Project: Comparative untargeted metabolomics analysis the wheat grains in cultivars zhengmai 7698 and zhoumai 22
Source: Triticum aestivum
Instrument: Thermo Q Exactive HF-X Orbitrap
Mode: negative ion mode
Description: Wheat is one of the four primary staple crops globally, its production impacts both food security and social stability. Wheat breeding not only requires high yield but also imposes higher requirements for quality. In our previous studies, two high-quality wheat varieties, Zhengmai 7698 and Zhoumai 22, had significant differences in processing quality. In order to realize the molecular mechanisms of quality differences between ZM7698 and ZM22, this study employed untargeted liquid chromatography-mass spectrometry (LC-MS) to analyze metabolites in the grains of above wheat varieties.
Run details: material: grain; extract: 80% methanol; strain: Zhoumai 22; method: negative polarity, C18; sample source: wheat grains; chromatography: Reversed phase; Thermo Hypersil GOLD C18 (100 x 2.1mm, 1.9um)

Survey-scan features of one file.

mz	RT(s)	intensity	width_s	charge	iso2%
534.3024	528	1.4e6	8	1	-
459.2752	529	7.0e6	4	1	-
399.2175	529	6.7e6	5	1	-
527.2626	529	3.7e6	4	1	-
549.2446	529	2.0e6	5	1	-
387.2905	529	1.4e6	9	1	-
617.2319	529	1.3e6	5	-	-
365.2307	530	4.7e6	4	1	-
295.2277	530	4.0e6	5	1	-
490.2935	530	2.6e6	6	1	-
363.2153	530	1.5e6	5	-	-
390.2862	530	5.2e6	5	1	-
442.2960	530	1.5e6	4	1	-
629.3156	531	3.5e6	4	1	-
453.9263	531	2.1e6	62	-	-
485.2788	531	2.0e6	5	1	-
238.9314	531	1.9e6	62	-	-
697.3039	531	1.3e6	4	-	-
699.3816	531	3.5e6	4	1	-
653.3763	531	3.0e6	4	1	-
253.0927	531	2.8e6	5	-	-
718.8561	531	2.6e6	61	1	-
551.2993	531	2.4e6	4	1	25
374.9064	531	2.1e6	15	-	-
293.2123	531	1.6e6	5	-	-
1100.5241	531	1.4e6	38	-	-
355.3218	531	1.3e6	13	-	-
1032.5375	532	2.1e6	40	-	-
510.8814	532	1.9e6	16	-	-
524.2782	532	1.3e6	4	1	-
521.9136	533	2.1e6	60	1	-
306.0765	533	1.9e6	5	-	-
526.3151	533	2.0e6	6	1	-
438.2627	534	3.3e6	5	1	-
389.3061	534	3.0e6	5	1	-
665.2777	534	1.3e6	4	1	-
724.8730	535	6.4e6	38	1	-
597.2916	535	5.0e6	6	1	-
792.8607	535	3.6e6	58	1	-
635.4168	535	3.2e6	8	1	-
860.8475	535	2.0e6	37	-	-
589.9013	535	2.0e6	38	1	-
500.2784	535	1.6e6	5	1	-
786.8435	535	1.6e6	60	1	-
323.2589	535	1.6e6	6	1	-
366.2648	535	1.4e6	5	-	-
895.5515	536	6.5e6	25	-	-
478.2946	536	3.5e6	5	1	-
1098.5099	536	2.0e6	23	-	-
731.2647	536	1.4e6	5	1	73
663.2770	536	4.1e6	5	1	-
606.3030	537	1.4e6	9	1	-
1108.2295	537	1.3e6	5	-	-
313.2747	538	4.0e6	9	1	-
972.2553	538	2.6e6	6	1	-
1040.2424	538	2.2e6	6	1	-
768.2932	538	7.8e6	6	1	-
836.2807	538	4.9e6	6	1	-
904.2679	538	3.3e6	6	1	-
325.2746	538	3.1e6	8	1	-
1345.8934	538	2.7e6	6	1	87
505.2573	538	2.3e6	6	1	-
393.1718	538	2.0e6	10	-	-
397.2592	538	1.7e6	4	-	-
1151.6502	538	1.5e6	4	1	-
651.4115	539	6.5e6	5	1	11
1063.5981	539	4.8e6	4	1	16
1083.6632	539	3.3e6	5	1	23
1179.5071	539	1.4e6	5	-	-
953.5634	540	5.7e6	4	1	16
554.3014	540	3.3e6	6	1	29
1131.5853	540	3.0e6	5	1	-
459.2756	540	2.6e6	5	1	-
1199.5715	540	2.2e6	5	1	-
674.2232	540	1.9e6	5	-	-
434.2391	540	1.7e6	6	-	-
1267.5590	540	1.6e6	4	1	-
457.2959	540	1.5e6	5	-	-
975.5457	540	8.3e6	5	1	19
816.2158	540	6.8e6	8	1	-
1257.8382	540	5.5e6	6	1	74
884.2031	540	4.0e6	9	1	-
534.2366	540	4.0e6	6	1	35
1043.5330	540	3.4e6	4	1	-
1111.5189	540	2.8e6	4	1	-
606.2367	540	2.7e6	6	-	-
952.1905	540	2.6e6	9	1	-
481.2570	540	2.4e6	11	-	-
579.3384	540	1.9e6	4	1	-
1325.8260	540	1.6e6	5	1	68
119.0690	540	1.5e6	6	-	-
584.2988	540	1.5e6	9	-	-
547.3281	540	1.5e6	6	-	-
196.0372	540	1.4e6	5	-	-
670.2119	540	1.3e6	7	-	-
610.2374	541	5.5e6	5	1	-
992.6078	541	5.3e6	4	1	-
678.2247	541	2.7e6	5	1	-
634.2350	541	1.7e6	3	-	-
560.2311	541	1.4e6	7	1	-
300.9926	541	1.3e6	10	-	-
812.5122	541	2.8e6	5	1	-
605.3547	541	2.2e6	4	-	-
1080.6592	541	2.2e6	4	1	-
628.2189	541	1.8e6	6	-	-
746.2131	541	1.5e6	5	-	-
1060.5953	541	1.5e6	3	1	-
551.2993	542	9.1e6	5	1	29
257.2120	542	6.9e6	4	1	-
299.2013	542	5.7e6	5	1	-
367.1887	542	4.9e6	5	1	-
792.4470	542	3.8e6	4	1	-
221.6698	542	2.4e6	9	-	-
816.5335	542	1.8e6	18	-	-
1130.6596	542	1.6e6	3	1	-
1020.1771	542	1.6e6	9	1	-
561.0871	542	1.4e6	4	-	-
860.4332	542	1.3e6	4	-	-
767.3687	543	6.5e6	5	1	-
697.3028	543	3.6e6	5	1	-
809.5093	543	2.2e6	4	1	-
1074.7402	543	1.8e6	6	1	-
835.3568	543	1.7e6	5	-	-
815.5327	543	1.5e6	3	-	-
721.3627	543	1.3e6	5	-	-
429.1536	543	4.7e6	6	1	-
397.1349	543	4.4e6	5	-	-
565.1286	543	3.9e6	6	1	-
558.2807	543	3.8e6	5	1	-
1342.8879	543	2.2e6	5	1	-
415.1454	543	1.8e6	5	-	-
369.2755	544	5.7e6	4	1	-
497.1414	544	4.6e6	6	1	-
711.2354	544	3.5e6	5	1	-
767.4880	544	1.9e6	19	-	-
423.1370	544	1.5e6	6	-	-
255.1963	544	1.3e6	10	-	-
413.2097	544	6.1e6	6	1	-
643.2482	544	4.8e6	5	1	-
489.3066	544	3.7e6	4	1	-
725.3973	544	3.5e6	5	1	-
633.1167	544	2.0e6	6	-	-
779.2234	544	1.9e6	5	-	-
701.1043	544	1.3e6	5	-	-
579.2843	545	6.1e6	6	1	-
963.5387	545	3.0e6	24	-	-
679.3910	545	2.4e6	5	1	-
557.2727	545	1.9e6	5	-	-
336.2543	545	4.3e6	5	1	-
380.2804	545	2.9e6	5	1	-
402.2412	547	4.4e6	7	1	23
1099.5124	547	1.4e6	7	-	-
1030.5228	547	3.2e6	23	1	-
588.3307	547	1.9e6	6	1	-
625.3442	547	1.9e6	6	1	-
962.5353	548	5.8e6	24	-	-
588.2536	548	1.8e6	4	1	-
579.3386	548	1.7e6	6	1	-
376.2854	548	1.4e6	4	-	-
295.2276	548	8.7e6	5	1	-
363.2153	548	2.7e6	4	1	-
466.2936	549	9.3e6	5	1	4
594.3027	549	1.9e6	5	-	-
1166.4969	549	1.6e6	8	-	-
339.2150	550	8.0e6	4	1	-
501.2236	550	3.6e6	5	1	-
614.3309	550	1.4e6	5	-	-
364.2856	550	1.6e6	4	-	-
905.2712	551	2.9e6	11	1	-
790.5602	551	2.0e6	4	-	-
830.2636	551	1.6e6	9	-	-
459.2962	552	4.0e6	7	1	-
469.2569	552	3.7e6	6	-	-
537.3278	552	3.3e6	5	1	-
572.2967	552	3.0e6	8	1	-
564.5943	552	1.7e6	2	-	-
121.0282	552	6.9e6	2	-	-
1413.8784	552	2.7e6	8	1	86
224.0688	552	2.5e6	7	-	-
531.3167	552	2.4e6	5	1	-
622.2896	552	2.3e6	9	-	-
120.4073	552	2.2e6	5	-	-
630.3081	552	2.2e6	7	-	-
221.6652	552	2.1e6	4	-	-
770.2991	552	1.6e6	9	-	-
141.0857	552	1.5e6	6	-	-
694.2882	552	1.3e6	8	-	-
505.2576	553	7.1e6	5	1	-
556.2986	553	3.4e6	6	1	-
1233.8393	553	2.3e6	12	-	-
1023.6416	553	2.3e6	4	1	-
1235.8469	553	1.6e6	4	1	-
120.5188	553	1.3e6	5	-	-
1114.6211	553	2.9e6	4	1	-
141.0821	553	1.9e6	6	-	-
459.2518	553	1.4e6	5	-	-
1287.6237	554	7.8e6	7	1	25
663.2767	554	4.6e6	7	1	-
555.3053	554	3.2e6	7	-	-
608.3575	554	2.0e6	7	1	-
